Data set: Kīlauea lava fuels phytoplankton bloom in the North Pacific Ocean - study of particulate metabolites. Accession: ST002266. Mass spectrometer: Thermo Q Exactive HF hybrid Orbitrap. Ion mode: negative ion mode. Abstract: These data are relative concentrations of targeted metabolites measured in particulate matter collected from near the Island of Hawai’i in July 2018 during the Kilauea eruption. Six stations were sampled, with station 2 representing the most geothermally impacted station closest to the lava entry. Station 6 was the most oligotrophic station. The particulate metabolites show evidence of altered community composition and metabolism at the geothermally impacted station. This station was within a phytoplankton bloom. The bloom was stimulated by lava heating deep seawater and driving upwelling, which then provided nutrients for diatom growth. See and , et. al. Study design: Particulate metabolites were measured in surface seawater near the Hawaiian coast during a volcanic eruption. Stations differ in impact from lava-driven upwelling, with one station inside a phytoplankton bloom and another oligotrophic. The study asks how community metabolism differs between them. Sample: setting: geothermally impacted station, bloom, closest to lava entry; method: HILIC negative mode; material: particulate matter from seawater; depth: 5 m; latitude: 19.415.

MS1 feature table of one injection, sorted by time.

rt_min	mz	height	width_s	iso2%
3.21	559.6008	1.5e5	9	-
3.21	572.5623	1.5e5	12	-
3.21	465.6636	1.4e5	12	-
3.21	60.9739	1.3e5	25	-
3.21	478.6605	1.2e5	7	-
3.21	403.6622	1.2e5	7	-
3.21	256.0862	1.1e5	15	-
3.21	224.8776	1.1e5	30	-
3.21	467.6618	1.0e5	8	-
3.21	316.7269	8.4e4	13	-
3.21	554.5971	7.8e4	10	-
3.21	129.0548	7.5e4	16	-
3.22	60.9672	2.1e5	7	-
3.22	597.7031	1.3e5	23	-
3.24	121.0285	3.3e5	47	-
3.24	218.8280	1.8e5	24	-
3.24	209.0453	1.7e5	17	-
3.24	78.9657	1.0e5	27	-
3.24	599.7013	1.0e5	14	-
3.24	162.8928	8.0e4	7	-
3.24	206.1630	6.9e4	8	-
3.25	615.6687	1.4e5	28	-
3.25	280.2650	1.2e5	34	-
3.25	521.7664	8.6e4	11	-
3.25	174.9541	8.5e4	7	-
3.27	419.8372	2.9e5	24	-
3.27	61.0270	2.1e5	39	-
3.27	206.0464	1.1e5	52	-
3.27	357.0624	9.7e4	9	-
3.27	88.0029	8.4e4	8	-
3.27	109.9410	8.4e4	13	-
3.27	312.1712	6.3e4	6	-
3.30	417.8390	2.9e5	36	-
3.30	235.9536	9.4e4	29	-
3.30	178.8145	6.7e4	30	-
3.31	60.8695	3.4e5	31	-
3.31	140.0095	2.4e5	19	-
3.31	227.7634	1.1e5	8	-
3.31	311.1692	1.1e5	6	-
3.31	112.9982	7.7e4	15	-
3.33	169.8334	8.2e4	22	-
3.33	96.9837	6.0e4	6	-
3.35	232.9247	1.2e5	29	-
3.35	510.7683	1.2e5	34	-
3.35	161.0450	4.5e4	8	-
3.36	60.9475	1.9e5	33	-
3.36	159.8932	8.5e4	6	-
3.38	121.9818	1.0e5	5	-
3.38	411.0905	7.4e4	5	-
3.38	152.0347	6.4e4	4	-
3.39	60.9672	2.3e5	19	-
3.39	60.9788	1.3e5	8	-
3.39	427.8422	1.3e5	43	-
3.39	72.9919	7.3e4	8	-
3.39	201.1242	5.9e4	8	-
3.41	83.0239	3.6e5	5	-
3.41	109.0397	2.3e5	6	-
3.41	429.8405	9.6e4	35	-
3.41	250.1452	8.2e4	8	-
3.41	233.1546	6.1e4	7	-
3.42	60.9667	1.7e5	20	-
3.42	283.6297	8.2e4	19	-
3.42	212.8725	6.4e4	5	-
3.46	96.9837	7.0e4	9	-
3.47	194.9396	1.1e5	51	-
3.47	162.8928	7.6e4	12	-
3.47	155.9462	7.2e4	34	-
3.49	61.0271	2.0e5	21	-
3.50	126.9041	2.3e5	10	-
3.50	194.9964	9.8e4	12	-
3.52	101.0232	6.2e4	10	-
3.55	74.9926	2.3e5	63	-
3.55	89.0233	9.3e4	40	-
3.55	350.8678	7.7e4	4	-
3.55	355.0989	6.6e4	13	-
3.56	109.9411	9.0e4	7	-
3.56	268.0715	8.7e4	6	-
3.58	214.0815	2.7e5	9	-
3.58	60.9573	1.8e5	17	-
3.58	134.0463	1.2e5	29	-
3.58	281.2489	9.1e4	13	-
3.58	160.8920	6.3e4	11	-
3.60	133.9908	2.0e5	11	-
3.60	60.9740	1.0e5	12	-
3.60	199.1699	9.3e4	34	-
3.60	174.9543	8.2e4	17	-
3.60	129.0911	6.7e4	27	-
3.61	212.1332	6.5e4	8	-
3.61	411.0905	6.3e4	8	-
3.63	151.0062	1.0e5	17	-
3.63	140.0709	5.3e4	7	-
3.64	60.9741	1.3e5	19	-
3.64	88.0029	9.2e4	32	-
3.64	102.0549	9.0e4	21	-
3.64	311.1690	7.9e4	9	-
3.64	172.0609	7.6e4	14	-
3.64	96.9838	7.2e4	12	-
3.64	211.2816	5.3e4	8	-
3.67	61.0101	1.3e5	24	-
3.67	98.0237	9.7e4	29	-
3.67	366.0356	8.3e4	11	-
3.69	60.9734	1.4e5	10	-
3.71	60.9475	1.3e5	8	-
3.72	227.7590	1.4e5	36	-
3.72	325.1848	7.9e4	30	-
3.74	169.0692	2.6e5	7	-
3.74	141.0740	1.0e5	5	-
3.78	265.1484	8.3e4	29	-
3.78	231.1349	6.3e4	8	-
3.78	129.0548	6.0e4	9	-
3.80	87.0076	5.4e4	15	-
3.81	214.0799	2.5e5	43	-
3.81	93.0447	1.0e5	16	-
3.81	174.9541	6.7e4	8	-
3.83	128.9409	1.9e5	7	-
3.84	136.9905	3.1e5	11	-
3.84	221.0819	1.6e5	7	-
3.86	112.9982	6.7e4	10	-
3.91	565.3602	1.1e5	13	-
3.91	184.0069	1.0e5	15	-
3.91	169.8334	8.0e4	11	-
3.91	167.8360	6.8e4	10	-
3.92	137.0347	1.6e5	32	-
3.92	107.0352	1.5e5	6	-
3.92	60.9668	1.3e5	27	-
3.94	83.0239	2.3e5	13	-
3.95	447.2972	1.3e5	25	-
3.95	265.1484	9.9e4	13	-
3.97	60.8694	2.5e5	5	-
3.97	227.7542	1.2e5	16	-
3.97	84.0079	1.1e5	42	-
3.98	60.9742	1.2e5	10	-
3.98	61.0101	1.2e5	7	-
3.98	164.0347	1.1e5	54	-
3.98	233.1546	6.3e4	9	-
3.98	318.8485	6.0e4	10	-
3.98	109.9409	5.9e4	8	-
4.00	216.8302	3.5e5	29	-
4.00	437.8029	3.5e5	40	-
4.00	435.8050	2.5e5	29	-
4.00	203.8343	1.0e5	7	-
4.00	117.9369	8.2e4	17	-
4.01	417.8391	1.8e5	28	-
4.01	439.8010	1.6e5	22	-
4.01	198.8648	1.1e5	25	-
4.01	249.0984	1.1e5	82	-
4.01	526.7360	1.1e5	14	-
4.03	301.7680	2.2e5	21	-
4.03	134.8643	1.3e5	22	-
4.03	61.0045	1.3e5	37	-
4.03	60.9792	9.4e4	14	-
4.03	250.1452	8.2e4	14	-
4.04	517.7703	2.7e5	29	-
4.04	194.8682	2.7e5	30	-
4.04	196.8664	2.6e5	27	-
4.04	60.9475	1.9e5	17	-
4.04	61.0359	1.8e5	26	-
4.04	285.8000	1.4e5	19	-
4.04	519.7685	1.2e5	23	-
4.04	427.8418	1.2e5	16	-
4.04	82.9530	8.4e4	30	-
4.04	524.7378	7.8e4	10	-
4.04	281.2489	7.5e4	10	-
4.04	211.2819	6.6e4	14	-
4.06	303.7659	3.2e5	21	-
4.06	61.0169	2.9e5	5	-
4.06	305.7639	2.3e5	20	-
4.06	186.1132	1.9e5	16	-
4.06	283.8018	1.1e5	23	-
4.06	238.1088	1.1e5	56	-
4.06	102.0549	9.5e4	17	-
4.06	350.8674	9.4e4	16	-
4.06	174.9542	7.8e4	16	-
4.06	117.0184	7.2e4	17	-
4.08	296.7985	2.3e5	17	-
4.08	649.8098	1.7e5	29	-
4.08	96.9838	8.8e4	28	-
4.08	115.9323	7.5e4	5	-
4.08	311.1693	6.9e4	11	-
4.09	292.8022	3.5e5	22	-
4.09	515.7724	2.2e5	18	-
4.09	61.0274	1.1e5	6	-
4.09	385.7313	6.2e4	17	-
4.11	61.0270	2.2e5	17	-
4.11	235.9538	8.9e4	36	-
4.11	366.0357	7.1e4	9	-
4.11	124.9904	7.0e4	11	-
4.12	93.0447	1.0e5	12	-
4.12	162.8928	7.4e4	27	-
4.12	178.8146	6.1e4	8	-
4.14	192.0523	2.5e5	15	-
4.14	272.8838	9.1e4	7	-
4.15	383.7335	1.1e5	20	-
4.15	227.7572	1.0e5	14	-
4.15	226.1085	7.0e4	7	-
4.15	137.0267	6.4e4	36	-
4.17	651.8079	1.6e5	44	-
4.17	508.7699	9.1e4	18	-
4.17	392.6990	8.0e4	13	-
4.17	294.7654	7.9e4	9	-
